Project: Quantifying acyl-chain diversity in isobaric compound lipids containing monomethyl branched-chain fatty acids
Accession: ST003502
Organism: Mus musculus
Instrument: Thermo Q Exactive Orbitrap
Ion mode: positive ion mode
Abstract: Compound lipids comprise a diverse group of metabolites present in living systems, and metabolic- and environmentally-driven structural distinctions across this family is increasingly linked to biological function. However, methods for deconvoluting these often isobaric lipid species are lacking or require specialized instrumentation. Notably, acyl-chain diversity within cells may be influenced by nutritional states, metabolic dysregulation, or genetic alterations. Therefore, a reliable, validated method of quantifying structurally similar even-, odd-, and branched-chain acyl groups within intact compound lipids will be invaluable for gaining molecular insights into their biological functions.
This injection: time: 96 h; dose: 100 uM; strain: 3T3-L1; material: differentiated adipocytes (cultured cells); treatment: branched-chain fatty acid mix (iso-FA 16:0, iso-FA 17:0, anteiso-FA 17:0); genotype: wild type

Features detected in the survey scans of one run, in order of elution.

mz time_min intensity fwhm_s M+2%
520.5084 1.03 2.3e6 3 -
429.2396 1.03 1.5e6 4 -
827.7087 1.03 1.3e6 3 -
825.6939 1.03 1.2e6 3 -
853.7254 1.03 9.5e5 3 -
855.7389 1.03 7.9e5 3 -
823.6791 1.03 7.0e5 3 -
226.9512 1.03 6.5e5 4 -
565.5664 1.03 6.2e5 5 -
654.5663 1.03 5.5e5 3 -
843.6816 1.03 5.5e5 3 -
869.6980 1.03 5.1e5 3 -
791.6946 1.03 4.7e5 3 -
841.6670 1.03 4.6e5 5 -
839.7102 1.03 4.5e5 3 -
799.6775 1.03 4.5e5 3 -
813.6925 1.03 4.0e5 3 -
811.6784 1.03 3.1e5 3 -
779.6950 1.03 3.1e5 3 -
732.5533 1.08 3.3e6 5 21
760.5846 1.08 3.2e6 5 -
758.5691 1.08 1.5e6 5 -
746.5689 1.08 1.3e6 5 14
730.5378 1.08 9.7e5 5 -
788.6158 1.08 8.0e5 5 -
786.6002 1.08 7.0e5 5 -
774.5999 1.08 5.6e5 5 -
718.5380 1.08 5.3e5 5 -
703.5741 1.08 5.1e5 5 12
782.5685 1.08 4.3e5 5 -
744.5535 1.08 3.2e5 5 -
836.7688 1.15 3.7e6 3 28
834.7540 1.15 3.6e6 3 -
808.7382 1.15 3.2e6 3 -
794.7224 1.15 3.1e6 3 -
806.7234 1.15 2.7e6 3 -
792.7074 1.15 2.7e6 3 -
732.5535 1.15 2.3e6 3 19
874.7853 1.15 2.2e6 3 -
862.7850 1.15 2.2e6 3 -
760.5846 1.15 2.0e6 3 11
878.8146 1.15 2.0e6 3 -
864.7998 1.15 1.6e6 3 -
832.7385 1.15 1.6e6 3 -
810.7526 1.15 1.6e6 3 12
796.7372 1.15 1.5e6 3 10
520.5085 1.15 1.2e6 3 -
860.7697 1.15 1.1e6 3 -
758.5693 1.15 9.9e5 3 -
904.8317 1.15 9.0e5 3 -
746.5690 1.15 8.0e5 3 14
780.7071 1.15 7.7e5 3 -
890.8163 1.15 7.7e5 3 -
902.8169 1.15 7.6e5 3 -
790.6918 1.15 7.2e5 3 -
730.5380 1.15 6.6e5 3 -
766.6912 1.15 6.5e5 3 -
549.4875 1.15 6.2e5 3 -
788.6159 1.15 5.7e5 3 -
565.5664 1.15 5.7e5 3 -
888.8013 1.15 4.9e5 3 -
844.7388 1.15 4.8e5 3 -
778.6914 1.15 4.5e5 3 -
537.5363 1.15 4.5e5 3 -
764.6755 1.15 4.5e5 3 -
786.6005 1.15 4.3e5 3 -
804.7078 1.15 4.2e5 3 -
906.8462 1.15 4.1e5 3 -
872.7693 1.15 4.1e5 3 -
718.5379 1.15 3.9e5 3 -
551.5033 1.15 3.7e5 3 -
774.5998 1.15 3.5e5 3 -
823.6801 1.15 3.5e5 3 -
654.5664 1.15 3.4e5 3 -
547.4719 1.15 3.4e5 3 -
682.5977 1.15 3.2e5 3 -
782.5688 1.15 3.0e5 3 -
874.7852 1.21 3.1e6 1 -
862.7848 1.21 3.0e6 1 -
832.7386 1.21 2.0e6 1 -
810.7529 1.21 2.0e6 1 11
796.7368 1.21 1.9e6 1 15
520.5086 1.21 1.8e6 1 -
860.7696 1.21 1.4e6 1 -
780.7072 1.21 1.1e6 1 -
790.6921 1.21 1.1e6 1 -
865.8036 1.21 1.0e6 1 -
766.6910 1.21 9.2e5 1 -
565.5665 1.21 8.9e5 1 -
549.4875 1.21 8.7e5 1 -
764.6757 1.21 6.5e5 1 -
537.5360 1.21 6.4e5 1 -
788.6161 1.21 6.4e5 2 -
804.7078 1.21 6.4e5 1 -
778.6915 1.21 6.2e5 1 -
903.8198 1.21 5.9e5 1 -
872.7692 1.21 5.4e5 1 -
844.7384 1.21 5.3e5 1 -
577.5189 1.21 5.2e5 1 -
547.4717 1.21 5.0e5 1 -
782.7215 1.21 5.0e5 1 -
682.5979 1.21 5.0e5 1 -
654.5664 1.21 4.9e5 1 -
551.5035 1.21 4.7e5 1 -
774.5994 1.21 4.1e5 2 15
768.7053 1.21 4.0e5 1 -
889.8036 1.21 3.8e5 1 -
738.6596 1.21 3.4e5 1 -
593.5974 1.21 3.2e5 1 -
575.5030 1.21 3.2e5 1 -
900.8000 1.21 3.1e5 1 -
680.5822 1.21 3.1e5 1 -
710.6284 1.21 3.0e5 1 -
732.5540 1.25 1.3e6 1 -
760.5852 1.25 1.2e6 1 -
730.5386 1.25 3.4e5 1 -
732.5539 1.30 1.1e6 1 21
760.5850 1.30 9.6e5 1 11
758.5696 1.30 4.7e5 1 -
730.5381 1.30 3.6e5 1 -
746.5693 1.30 3.6e5 1 -
732.5541 1.34 9.5e5 2 19
760.5853 1.34 7.9e5 2 14
758.5698 1.34 4.1e5 2 -
746.5695 1.34 3.3e5 2 -
822.7538 1.37 3.7e6 2 -
760.5848 1.37 3.6e6 2 13
848.7699 1.37 3.5e6 2 -
820.7390 1.37 3.3e6 2 -
850.7846 1.37 3.2e6 2 28
758.5697 1.37 1.9e6 2 -
876.8012 1.37 1.7e6 2 -
824.7682 1.37 1.6e6 2 14
846.7551 1.37 1.6e6 2 -
746.5693 1.37 1.5e6 2 13
818.7240 1.37 1.4e6 2 -
836.7696 1.37 1.4e6 2 -
834.7549 1.37 1.3e6 2 -
730.5387 1.37 1.3e6 2 -
808.7389 1.37 1.1e6 2 -
878.8156 1.37 1.1e6 2 21
862.7858 1.37 1.0e6 2 -
874.7862 1.37 9.9e5 2 -
794.7232 1.37 9.5e5 2 -
792.7079 1.37 8.3e5 2 -
788.6163 1.37 8.2e5 2 -
806.7238 1.37 8.1e5 2 -
864.8005 1.37 7.9e5 2 25
786.6010 1.37 7.2e5 2 -
718.5385 1.37 6.4e5 2 -
782.5685 1.37 6.2e5 2 -
703.5749 1.37 5.3e5 2 -
774.6002 1.37 5.2e5 2 -
810.7535 1.37 5.0e5 2 -
796.7377 1.37 4.9e5 2 13
904.8327 1.37 4.7e5 2 -
832.7394 1.37 4.4e5 2 -
860.7707 1.37 4.2e5 2 -
744.5537 1.37 4.1e5 2 -
890.8174 1.37 3.9e5 2 -
784.5847 1.37 3.8e5 2 -
825.6947 1.37 3.8e5 2 -
827.7096 1.37 3.7e5 2 -
565.5669 1.37 3.6e5 2 -
520.5088 1.37 3.6e5 2 -
902.8176 1.37 3.6e5 2 -
780.5538 1.37 3.3e5 3 -
772.5849 1.37 3.1e5 3 -
537.5363 1.37 3.1e5 2 -
720.5536 1.37 3.1e5 2 -
810.6008 1.37 3.1e5 3 -
822.7540 1.42 2.4e6 1 -
848.7700 1.42 2.3e6 1 -
820.7390 1.42 2.3e6 1 -
850.7847 1.42 2.2e6 1 29
876.8012 1.42 1.2e6 1 -
824.7682 1.42 1.1e6 1 14
846.7549 1.42 1.0e6 1 -
836.7697 1.42 9.7e5 1 -
818.7239 1.42 9.6e5 1 -
834.7549 1.42 8.9e5 1 -
808.7388 1.42 7.3e5 1 -
878.8156 1.42 7.0e5 1 24
862.7858 1.42 6.5e5 1 -
794.7232 1.42 6.4e5 1 -
874.7860 1.42 6.2e5 1 -
806.7238 1.42 5.8e5 1 -
864.8008 1.42 5.2e5 1 27
792.7079 1.42 4.9e5 1 -
810.7535 1.42 3.5e5 1 15
796.7379 1.42 3.3e5 1 -
904.8325 1.42 3.3e5 1 -
832.7393 1.42 3.2e5 1 -
822.7544 1.48 9.4e5 1 -
820.7393 1.48 8.6e5 2 -
818.7240 1.48 3.6e5 1 -
821.7426 1.50 5.8e5 1 -
808.7392 1.50 3.3e5 1 -
760.5855 1.51 3.4e5 1 13
732.5542 1.51 3.4e5 1 22
730.5391 1.57 3.2e6 1 -
788.6148 1.57 2.4e6 1 -
786.5999 1.57 2.2e6 1 -
782.5678 1.57 2.1e6 1 -
703.5749 1.57 1.8e6 1 -
718.5392 1.57 1.6e6 1 -
774.5993 1.57 1.6e6 1 -
784.5834 1.57 1.1e6 1 -
744.5542 1.57 9.9e5 1 -
772.5841 1.57 9.8e5 2 -
810.5995 1.57 9.3e5 1 -
820.7388 1.57 6.4e5 1 -
822.7543 1.57 6.3e5 2 -
634.4525 1.57 6.1e5 1 -
678.4787 1.57 6.0e5 1 10
590.4262 1.57 5.5e5 1 -
766.5323 1.57 4.8e5 1 -
722.5059 1.57 4.7e5 1 -
546.3998 1.57 4.3e5 1 -
818.7235 1.57 3.0e5 1 -
732.5546 1.59 1.6e6 1 19
758.5706 1.59 6.5e5 1 -
732.5543 1.62 2.2e6 1 18
760.5853 1.62 1.5e6 1 12
758.5700 1.62 8.7e5 1 -
746.5698 1.62 6.3e5 1 13
730.5390 1.62 5.3e5 1 -
820.7392 1.63 5.8e5 1 -
848.7703 1.63 5.7e5 1 -
822.7544 1.63 5.0e5 1 -
846.7551 1.63 3.6e5 1 -
818.7240 1.63 3.2e5 1 -
732.5548 1.70 3.0e6 1 20
760.5855 1.70 2.2e6 1 -
758.5706 1.70 1.2e6 1 -
746.5700 1.70 9.4e5 1 -
730.5396 1.70 8.4e5 1 -
786.6016 1.70 4.5e5 1 -
718.5397 1.70 4.2e5 1 -
788.6169 1.70 4.1e5 1 -
782.5696 1.70 3.6e5 1 -
703.5758 1.70 3.3e5 2 -
732.5545 1.74 4.6e5 1 20
760.5858 1.74 3.6e5 1 11
732.5543 1.77 1.5e6 1 18
760.5855 1.77 1.0e6 1 12
758.5703 1.77 6.1e5 1 -
746.5700 1.77 4.4e5 1 -
730.5391 1.77 4.1e5 1 -
732.5545 1.82 1.1e6 1 16
760.5857 1.82 6.6e5 1 -
758.5703 1.82 4.2e5 1 -
746.5699 1.82 3.2e5 1 -
732.5543 1.87 5.5e5 1 18
760.5856 1.87 3.4e5 1 13
732.5545 1.96 1.7e6 1 18
760.5854 1.96 1.3e6 1 -
758.5703 1.96 7.0e5 1 -
746.5701 1.96 5.1e5 1 -
730.5396 1.96 4.5e5 1 -
732.5543 2.00 1.5e6 1 18
760.5853 2.00 1.1e6 1 13
758.5701 2.00 6.3e5 1 -
746.5699 2.00 4.8e5 1 -
730.5391 2.00 3.7e5 1 -
732.5544 2.04 3.7e5 1 18
732.5542 2.08 1.1e6 1 18
760.5853 2.08 6.9e5 1 11
758.5700 2.08 4.3e5 1 -
746.5697 2.08 3.2e5 1 -
730.5390 2.08 3.0e5 1 -
732.5543 2.15 5.1e5 1 20
760.5855 2.15 3.6e5 1 13
760.5851 2.23 2.9e6 1 -
758.5703 2.23 1.7e6 1 -
746.5697 2.23 1.3e6 1 -
730.5396 2.23 1.1e6 2 -
786.6013 2.23 5.7e5 1 -
788.6163 2.23 5.4e5 1 -
634.4531 2.23 3.3e5 1 -
590.4268 2.23 3.1e5 1 -
732.5543 2.33 2.1e6 1 18
760.5851 2.33 1.4e6 1 -
758.5701 2.33 8.0e5 1 -
746.5697 2.33 6.1e5 1 -
730.5391 2.33 5.8e5 1 -
288.9217 2.36 3.4e5 6 -
584.3564 2.42 4.1e5 17 -
516.3014 2.43 4.3e5 16 -
388.2538 2.45 1.3e6 17 -
283.1748 2.45 1.3e6 17 -
432.2801 2.45 1.2e6 17 -
476.3063 2.45 9.8e5 17 -
344.2275 2.45 9.7e5 17 -
327.2009 2.45 6.1e5 16 -
474.3270 2.45 5.6e5 16 -
372.2588 2.45 5.6e5 16 -
560.3276 2.45 5.3e5 16 -
416.2851 2.45 4.5e5 15 -
628.3826 2.45 4.3e5 17 -
504.3011 2.45 4.3e5 15 -
518.3533 2.45 4.2e5 15 -
518.3175 2.45 3.7e5 17 -
678.4624 2.45 3.5e5 14 -
620.4213 2.45 3.4e5 15 -
239.1487 2.46 1.6e6 18 -
520.3326 2.46 6.8e5 16 -
300.2013 2.46 5.2e5 16 -
564.3590 2.46 4.9e5 16 -
460.3112 2.46 3.1e5 16 -
253.1643 2.46 3.0e5 15 -
311.2061 2.48 5.5e5 16 -
648.3801 2.48 5.4e5 16 -
261.1306 2.48 3.5e5 16 -
608.3856 2.48 3.5e5 16 -
347.2301 2.49 1.3e6 15 -
430.3008 2.49 7.0e5 16 -
532.3688 2.49 6.1e5 15 -
386.2744 2.50 7.9e5 15 -
267.1799 2.50 5.9e5 15 -
328.2325 2.50 4.9e5 16 -
241.2033 2.52 3.3e6 15 -
606.3694 2.52 5.3e5 16 -
342.2635 2.52 3.6e5 15 -
369.2479 2.52 3.1e5 14 -
481.3997 2.53 1.1e6 15 -
604.3539 2.53 6.0e5 16 -
562.3436 2.53 5.0e5 17 -
342.2482 2.53 4.8e5 14 -
692.4068 2.53 4.4e5 16 -
540.3301 2.53 3.9e5 17 -
650.3952 2.53 3.7e5 17 -
592.3536 2.53 3.4e5 16 -
325.2271 2.58 7.4e5 15 -
353.1449 2.58 5.0e5 16 -
320.2944 2.59 8.4e5 16 -
457.3240 2.61 3.0e5 7 -
325.2480 2.65 1.7e6 22 -
444.3163 2.65 1.2e6 14 -
574.3981 2.65 9.9e5 3 -
488.3425 2.65 8.8e5 15 -
281.1955 2.65 7.6e5 11 -
683.4724 2.67 2.1e6 4 -
559.3914 2.67 1.9e6 4 -
642.1147 2.67 1.8e6 7 -
654.4522 2.67 1.5e6 3 -
581.4049 2.67 1.4e6 3 -
400.2899 2.67 1.3e6 8 -
648.4522 2.67 1.2e6 4 -
339.2370 2.67 1.1e6 3 -
530.3715 2.67 1.0e6 3 -
698.4790 2.67 9.8e5 3 -
665.7997 2.68 3.7e6 8 -
733.8432 2.68 3.6e6 6 -
680.4755 2.68 3.4e6 7 -
865.5986 2.68 3.3e6 7 -
782.5419 2.68 3.2e6 6 -
729.1739 2.68 3.2e6 7 -
639.4463 2.68 3.2e6 4 -
661.1295 2.68 3.0e6 7 -
632.1078 2.68 3.0e6 4 -
695.4830 2.68 3.0e6 5 -
346.2521 2.68 2.8e6 6 -
668.4669 2.68 2.7e6 5 -
646.7843 2.68 2.7e6 5 -
595.4199 2.68 2.6e6 6 -
712.4940 2.68 2.6e6 5 -
566.3995 2.68 2.5e6 5 -
583.0754 2.68 2.3e6 4 -
816.5643 2.68 2.3e6 6 -
909.6274 2.68 2.2e6 7 -
690.9822 2.68 2.2e6 4 -
741.5143 2.68 2.2e6 5 -
627.4396 2.68 2.1e6 8 -
880.6103 2.68 2.1e6 9 -
821.9003 2.68 2.1e6 5 -
610.4253 2.68 2.0e6 6 -
967.6696 2.68 2.0e6 8 -
814.5621 2.68 1.9e6 4 -
458.3317 2.68 1.9e6 6 -
835.9107 2.68 1.9e6 5 -
597.7511 2.68 1.8e6 3 -
612.7614 2.68 1.8e6 5 -
657.4566 2.68 1.8e6 6 -
591.4145 2.68 1.8e6 6 -
515.3650 2.68 1.8e6 6 -
560.3996 2.68 1.7e6 7 -
502.3578 2.68 1.7e6 5 -
826.5697 2.68 1.7e6 6 -
613.6776 2.68 1.7e6 3 -
591.6637 2.68 1.7e6 5 -
516.3732 2.68 1.7e6 8 -
616.9301 2.68 1.7e6 4 -
606.1747 2.68 1.7e6 4 -
617.1810 2.68 1.6e6 5 -
720.0032 2.68 1.6e6 5 -
602.6704 2.68 1.6e6 3 -
617.7668 2.68 1.6e6 3 -
1019.2001 2.68 1.6e6 4 -
938.6467 2.68 1.6e6 4 -
